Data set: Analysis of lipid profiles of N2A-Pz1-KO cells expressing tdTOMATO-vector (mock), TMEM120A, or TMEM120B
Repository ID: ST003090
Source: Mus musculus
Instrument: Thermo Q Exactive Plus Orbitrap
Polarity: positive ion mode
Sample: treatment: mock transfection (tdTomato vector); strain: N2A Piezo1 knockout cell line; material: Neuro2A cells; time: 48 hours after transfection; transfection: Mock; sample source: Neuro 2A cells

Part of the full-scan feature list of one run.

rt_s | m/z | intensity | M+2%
843 | 311.330 | 1.4e6 | -
844 | 799.606 | 8.1e5 | -
844 | 872.636 | 7.9e5 | -
844 | 850.679 | 7.6e5 | -
844 | 734.605 | 1.9e6 | -
844 | 778.573 | 1.0e6 | -
845 | 785.652 | 3.5e6 | 16
845 | 848.672 | 2.7e6 | -
845 | 838.631 | 2.2e6 | -
845 | 709.514 | 8.2e5 | -
846 | 788.615 | 2.3e8 | 14
846 | 663.452 | 4.2e7 | 12
846 | 750.557 | 1.5e7 | -
846 | 680.479 | 1.1e7 | 12
846 | 811.667 | 3.3e6 | -
846 | 685.434 | 1.0e6 | -
846 | 764.573 | 2.3e7 | -
846 | 766.579 | 3.4e6 | -
846 | 720.555 | 7.3e5 | -
847 | 770.569 | 7.4e6 | -
847 | 960.287 | 4.5e6 | -
848 | 765.576 | 1.2e7 | -
848 | 751.560 | 8.0e6 | -
848 | 761.623 | 2.3e6 | -
848 | 731.577 | 2.2e6 | -
848 | 812.670 | 1.7e6 | -
848 | 839.634 | 1.2e6 | -
848 | 889.735 | 7.8e5 | -
848 | 754.573 | 4.6e6 | -
848 | 566.550 | 1.4e6 | -
850 | 558.508 | 6.3e6 | -
850 | 760.620 | 4.5e6 | -
850 | 977.314 | 2.9e6 | -
850 | 817.639 | 1.6e6 | -
850 | 814.630 | 5.3e7 | -
850 | 746.569 | 2.7e7 | 12
850 | 730.574 | 5.0e6 | -
850 | 755.577 | 2.4e6 | -
850 | 961.290 | 1.7e6 | -
850 | 523.472 | 1.2e6 | -
850 | 736.542 | 1.0e6 | -
851 | 773.650 | 8.1e5 | -
851 | 776.616 | 7.6e5 | 17
852 | 708.510 | 1.5e6 | -
852 | 822.635 | 9.8e5 | -
852 | 786.636 | 1.0e6 | -
853 | 796.583 | 4.0e6 | 12
853 | 585.527 | 3.3e6 | -
853 | 798.636 | 2.7e6 | -
855 | 584.524 | 8.3e6 | -
855 | 780.589 | 1.4e6 | -
855 | 799.667 | 1.2e6 | -
855 | 748.620 | 5.2e7 | 12
855 | 772.585 | 5.3e6 | -
855 | 758.221 | 7.9e5 | -
856 | 802.630 | 3.8e6 | 12
857 | 840.646 | 3.0e6 | -
857 | 875.655 | 1.3e6 | -
859 | 774.636 | 8.9e7 | -
859 | 610.539 | 4.9e6 | -
859 | 874.651 | 2.3e6 | -
859 | 634.539 | 7.1e5 | -
859 | 706.574 | 9.0e5 | -
861 | 776.642 | 1.2e7 | -
861 | 828.646 | 1.2e6 | -
861 | 757.592 | 1.0e6 | -
862 | 787.667 | 9.5e6 | 14
862 | 784.664 | 9.8e5 | -
862 | 824.651 | 7.7e5 | -
862 | 732.589 | 1.1e7 | 11
862 | 605.583 | 4.1e6 | -
862 | 756.590 | 2.5e6 | -
862 | 660.555 | 1.3e6 | -
862 | 798.600 | 1.1e6 | -
862 | 850.688 | 1.1e6 | -
862 | 782.605 | 8.8e5 | -
864 | 813.683 | 1.8e7 | -
864 | 800.651 | 8.2e6 | -
864 | 791.634 | 3.0e6 | -
864 | 598.540 | 7.9e5 | -
865 | 817.649 | 1.8e7 | 6
865 | 810.680 | 7.7e5 | -
865 | 611.560 | 8.3e5 | -
867 | 816.646 | 3.5e7 | -
867 | 646.597 | 2.4e6 | 11
867 | 838.628 | 1.4e6 | -
867 | 762.636 | 8.9e5 | -
867 | 835.664 | 7.3e5 | -
867 | 758.605 | 2.4e6 | -
867 | 594.581 | 1.8e6 | -
869 | 527.503 | 2.6e6 | 8
869 | 636.555 | 1.7e6 | 10
869 | 586.540 | 1.9e7 | 8
869 | 842.661 | 1.3e7 | -
869 | 774.601 | 2.0e6 | -
869 | 788.651 | 1.7e6 | -
869 | 591.495 | 1.3e6 | -
869 | 802.685 | 1.1e6 | -
870 | 509.492 | 1.0e6 | -
870 | 569.513 | 7.6e5 | 11
871 | 651.552 | 7.6e5 | -
871 | 621.600 | 7.2e5 | -
872 | 551.503 | 2.7e6 | -
872 | 801.683 | 2.0e6 | -
872 | 544.529 | 1.4e6 | 9
873 | 313.273 | 2.7e6 | -
873 | 620.596 | 1.5e6 | -
873 | 553.518 | 1.4e6 | -
873 | 800.616 | 1.4e6 | -
873 | 672.612 | 1.1e6 | -
873 | 640.587 | 1.1e6 | -
873 | 612.555 | 2.9e7 | 9
873 | 618.514 | 7.2e5 | -
874 | 578.522 | 8.0e5 | -
874 | 595.529 | 8.1e5 | -
875 | 646.612 | 1.8e6 | -
875 | 617.510 | 1.8e6 | -
875 | 869.681 | 8.7e5 | -
875 | 577.518 | 1.9e6 | -
875 | 339.289 | 1.3e6 | -
875 | 830.662 | 8.4e5 | -
876 | 570.545 | 1.5e6 | -
877 | 868.677 | 1.4e6 | -
877 | 638.571 | 1.4e7 | 8
878 | 776.651 | 1.1e7 | 13
878 | 643.526 | 8.4e5 | 11
878 | 662.571 | 7.0e6 | -
879 | 508.544 | 8.0e5 | -
879 | 600.555 | 7.8e5 | -
880 | 802.667 | 1.6e7 | -
880 | 815.698 | 1.6e7 | 15
880 | 760.620 | 4.7e6 | 12
880 | 663.574 | 2.9e6 | -
880 | 812.696 | 2.1e6 | -
880 | 819.665 | 2.1e6 | -
882 | 626.571 | 9.6e5 | -
882 | 638.691 | 7.6e5 | -
882 | 537.571 | 2.7e6 | 8
882 | 576.534 | 1.0e6 | 10
883 | 828.682 | 2.0e6 | 15
883 | 639.590 | 8.2e5 | -
884 | 679.583 | 9.9e5 | -
884 | 786.636 | 9.4e5 | -
885 | 844.677 | 1.5e7 | -
885 | 622.612 | 3.4e6 | 10
885 | 675.632 | 1.3e6 | -
885 | 548.503 | 1.3e7 | -
885 | 802.632 | 1.1e6 | -
886 | 475.414 | 8.5e5 | -
886 | 674.628 | 2.9e6 | -
888 | 870.693 | 8.1e6 | -
888 | 538.527 | 1.5e6 | -
888 | 616.577 | 1.3e6 | -
888 | 619.526 | 8.8e5 | -
889 | 555.534 | 9.8e6 | 8
889 | 664.586 | 4.3e6 | 8
889 | 341.304 | 1.1e6 | -
889 | 630.617 | 1.1e6 | -
889 | 614.571 | 1.5e7 | -
889 | 648.628 | 7.9e6 | 10
889 | 537.523 | 3.8e6 | -
889 | 579.534 | 1.9e6 | -
889 | 852.646 | 1.3e6 | -
889 | 700.644 | 7.4e5 | -
889 | 600.592 | 7.3e5 | 11
890 | 668.619 | 7.5e5 | -
890 | 572.560 | 6.5e6 | 7
890 | 605.550 | 1.3e6 | 7
890 | 529.461 | 1.1e6 | -
891 | 640.586 | 1.8e7 | 9
891 | 581.549 | 4.3e6 | -
891 | 645.542 | 1.0e6 | -
892 | 563.539 | 1.3e6 | -
893 | 858.693 | 9.8e5 | -
894 | 598.576 | 5.7e6 | 7
894 | 804.683 | 4.5e6 | 14
894 | 997.624 | 2.0e6 | 15
894 | 896.709 | 8.8e5 | -
894 | 636.628 | 8.3e5 | -
894 | 830.698 | 4.9e6 | -
894 | 536.576 | 1.6e6 | -
894 | 788.652 | 1.3e6 | -
895 | 666.602 | 6.0e6 | 7
897 | 831.702 | 2.7e6 | -
897 | 624.592 | 1.5e6 | -
897 | 652.707 | 2.9e6 | -
897 | 567.609 | 1.0e6 | -
899 | 894.692 | 7.9e5 | -
899 | 565.602 | 1.3e7 | -
900 | 650.643 | 8.3e6 | 12
900 | 846.693 | 6.7e6 | 16
900 | 666.722 | 3.9e6 | 11
900 | 560.576 | 1.0e6 | -
900 | 856.714 | 8.4e5 | -
900 | 632.633 | 1.1e6 | 11
901 | 872.708 | 1.8e7 | -
901 | 830.663 | 1.0e6 | -
902 | 607.565 | 7.3e5 | -
903 | 898.724 | 3.6e6 | -
903 | 643.606 | 2.1e6 | -
904 | 604.528 | 9.7e5 | -
904 | 630.602 | 7.2e5 | -
905 | 642.602 | 4.4e6 | -
906 | 583.565 | 8.3e6 | 9
906 | 668.618 | 4.6e6 | 8
906 | 565.555 | 3.0e6 | 10
906 | 609.581 | 2.3e6 | -
907 | 600.592 | 6.2e6 | 9
908 | 694.633 | 1.5e6 | 9
909 | 626.607 | 3.8e6 | 6
909 | 833.718 | 1.0e6 | -
909 | 579.618 | 1.4e6 | 10
909 | 680.738 | 7.8e5 | -
910 | 832.714 | 1.8e6 | -
911 | 858.730 | 1.2e6 | -
914 | 874.720 | 3.2e6 | -
915 | 754.648 | 2.0e6 | -
916 | 647.458 | 5.5e6 | 11
916 | 744.591 | 7.3e5 | -
916 | 900.740 | 6.0e6 | -
916 | 875.728 | 1.7e6 | -
916 | 593.941 | 9.0e5 | -
917 | 926.756 | 1.6e6 | -
917 | 612.600 | 1.2e6 | -
918 | 369.351 | 1.6e6 | 5
918 | 658.633 | 1.1e6 | 10
918 | 670.633 | 2.7e6 | -
918 | 927.759 | 9.4e5 | -
919 | 611.596 | 2.8e6 | -
919 | 593.586 | 9.6e5 | 8
921 | 696.649 | 3.7e6 | 10
921 | 637.612 | 1.1e6 | -
921 | 565.910 | 9.1e5 | -
922 | 628.623 | 2.7e6 | 10
922 | 722.665 | 1.2e6 | -
923 | 654.639 | 1.7e6 | 5
930 | 902.751 | 1.0e6 | -
930 | 928.771 | 2.2e6 | 20
933 | 698.665 | 4.5e6 | 13
933 | 639.628 | 1.3e6 | -
933 | 954.787 | 1.1e6 | -
935 | 724.680 | 3.1e6 | 10
935 | 656.654 | 1.2e6 | -
937 | 682.670 | 8.6e5 | -
938 | 690.581 | 1.3e6 | -
938 | 840.685 | 1.1e6 | 19
939 | 812.654 | 1.3e7 | 18
939 | 795.627 | 1.4e6 | 18
939 | 817.609 | 1.3e6 | -
939 | 882.732 | 8.6e5 | 26
945 | 956.803 | 1.5e6 | -
947 | 957.806 | 9.1e5 | 8
948 | 726.696 | 2.1e6 | 15
948 | 982.818 | 1.3e6 | -
948 | 740.675 | 1.1e6 | -
949 | 877.782 | 9.1e5 | -
950 | 666.581 | 7.1e5 | -
951 | 766.691 | 1.4e6 | -
951 | 752.712 | 1.1e6 | 10
951 | 550.555 | 1.0e6 | -
956 | 556.566 | 2.4e6 | 8
956 | 792.706 | 1.1e6 | 15
957 | 582.581 | 1.0e6 | 8
960 | 780.706 | 7.9e5 | 12
962 | 984.834 | 9.7e5 | -
964 | 768.706 | 3.0e6 | 14
965 | 880.716 | 1.9e6 | 22
965 | 1010.850 | 1.1e6 | 24
968 | 794.722 | 4.4e6 | -
969 | 694.612 | 2.1e6 | 13
972 | 820.737 | 3.0e6 | -
972 | 782.722 | 7.4e5 | 16
976 | 584.597 | 3.8e6 | 9
977 | 808.738 | 1.3e6 | 15
978 | 846.753 | 1.1e6 | -
983 | 796.738 | 5.4e6 | 16
983 | 834.752 | 2.5e6 | 14
983 | 857.828 | 1.5e6 | 18
984 | 829.797 | 2.5e7 | 17
984 | 808.774 | 8.0e5 | 18
985 | 828.791 | 1.6e6 | -
985 | 899.875 | 1.3e6 | -
985 | 913.890 | 1.3e6 | 23
986 | 822.753 | 9.1e6 | 16
988 | 723.661 | 4.5e6 | 13
989 | 716.617 | 1.7e6 | 13
990 | 848.768 | 7.0e6 | -
993 | 754.727 | 1.8e6 | 15
993 | 810.753 | 8.5e5 | 17
994 | 874.784 | 2.5e6 | -
995 | 780.743 | 1.8e6 | -
996 | 836.769 | 1.2e6 | -
999 | 612.628 | 1.6e6 | 10
999 | 900.800 | 9.2e5 | -
999 | 862.784 | 7.9e5 | -
1001 | 806.758 | 7.2e5 | -
1002 | 688.601 | 9.0e5 | 14
1002 | 824.769 | 6.9e6 | 17
1005 | 850.784 | 1.3e7 | 19
1005 | 856.743 | 7.2e5 | 7
1007 | 855.739 | 1.1e6 | -
1008 | 876.800 | 1.0e7 | -
1009 | 881.755 | 9.4e5 | 20
1010 | 877.803 | 6.3e6 | -
1010 | 664.602 | 1.1e6 | -
1011 | 902.815 | 3.9e6 | -
1012 | 714.617 | 1.8e6 | -
1013 | 903.819 | 2.5e6 | -
1014 | 783.762 | 3.3e6 | -
1015 | 782.758 | 6.0e6 | -
1016 | 864.800 | 7.5e5 | -
1016 | 537.523 | 7.3e5 | 8
1016 | 787.714 | 7.2e5 | -
1017 | 808.774 | 7.6e6 | 16
1017 | 813.729 | 9.0e5 | 17
1020 | 690.617 | 9.7e6 | 13
1020 | 834.790 | 3.3e6 | -
1020 | 695.572 | 1.0e6 | -
1022 | 369.351 | 2.1e7 | 4
1022 | 640.602 | 2.8e6 | 11
1024 | 645.557 | 9.1e5 | -
1025 | 852.800 | 5.2e6 | -
1026 | 854.807 | 9.6e5 | -
1027 | 860.805 | 7.1e5 | -
1028 | 878.816 | 9.5e6 | 19
1028 | 666.617 | 8.2e6 | 12
1028 | 671.572 | 9.9e5 | -
1028 | 883.771 | 9.5e5 | -
1031 | 904.831 | 6.7e6 | 22
1031 | 909.786 | 7.6e5 | 18
1033 | 692.633 | 1.3e6 | -
1035 | 930.847 | 1.7e6 | -
1035 | 654.617 | 7.7e5 | -
1038 | 810.790 | 1.0e7 | 17
1038 | 815.745 | 1.4e6 | 16
1038 | 880.867 | 8.4e5 | 22
1038 | 894.883 | 8.3e5 | -
1039 | 537.523 | 1.6e6 | 7
1041 | 836.805 | 1.4e7 | 18
1041 | 841.760 | 1.6e6 | 19
1042 | 906.883 | 9.6e5 | -
1042 | 563.539 | 8.6e5 | -
1043 | 864.828 | 1.3e6 | -
1043 | 920.899 | 8.9e5 | -
1045 | 862.820 | 7.1e6 | -
1045 | 867.776 | 7.9e5 | 21
1046 | 642.617 | 8.4e5 | 12
1047 | 680.631 | 3.3e6 | -
1048 | 369.351 | 1.2e8 | 4
1049 | 675.676 | 2.8e7 | 12
1050 | 674.670 | 1.9e6 | -
1050 | 703.708 | 1.4e6 | -
1050 | 888.836 | 1.2e6 | -
1051 | 668.633 | 1.2e7 | 12
1051 | 880.831 | 2.7e6 | 24
1051 | 681.635 | 1.5e6 | -
1052 | 448.326 | 1.0e6 | -
1052 | 906.847 | 4.4e6 | -
1052 | 673.588 | 1.3e6 | 14
1052 | 462.342 | 8.1e5 | -
1054 | 907.850 | 2.9e6 | -
1056 | 932.862 | 2.7e6 | 25
1059 | 958.878 | 7.6e5 | -
1063 | 843.776 | 1.2e6 | 18
1064 | 838.821 | 9.5e6 | 18
1064 | 908.899 | 7.5e5 | 22
1065 | 565.555 | 1.2e6 | 9
1067 | 864.836 | 1.2e7 | 19
1067 | 869.791 | 1.6e6 | 18
1067 | 934.914 | 7.5e5 | 24
1070 | 890.852 | 4.7e6 | 24
1071 | 895.807 | 7.1e5 | -
1076 | 908.863 | 1.6e6 | 21
1077 | 916.868 | 7.4e5 | -
1080 | 934.878 | 2.6e6 | 22
1080 | 696.664 | 9.4e5 | 7
1081 | 960.894 | 1.6e6 | -
1082 | 961.897 | 1.1e6 | 11
1093 | 866.852 | 4.9e6 | 20
1093 | 871.807 | 9.9e5 | 18
1095 | 894.875 | 1.4e6 | -
1096 | 897.823 | 1.1e6 | -
1097 | 892.868 | 6.1e6 | -
1099 | 918.883 | 2.7e6 | 26
1107 | 937.898 | 9.2e5 | 8
1109 | 936.894 | 1.3e6 | -
1109 | 963.913 | 1.4e6 | -
1111 | 962.910 | 2.0e6 | -
1114 | 988.926 | 1.1e6 | 28
1125 | 894.884 | 2.5e6 | 22
1127 | 925.854 | 7.5e5 | 22
1128 | 920.899 | 3.3e6 | 24
1130 | 946.915 | 1.4e6 | 29
1141 | 964.926 | 7.3e5 | 26
1144 | 990.941 | 1.2e6 | 26
1151 | 369.351 | 1.2e6 | -
1160 | 922.916 | 1.3e6 | 22
1163 | 948.931 | 1.6e6 | -
1165 | 949.934 | 1.1e6 | -
1194 | 369.351 | 8.7e5 | 5
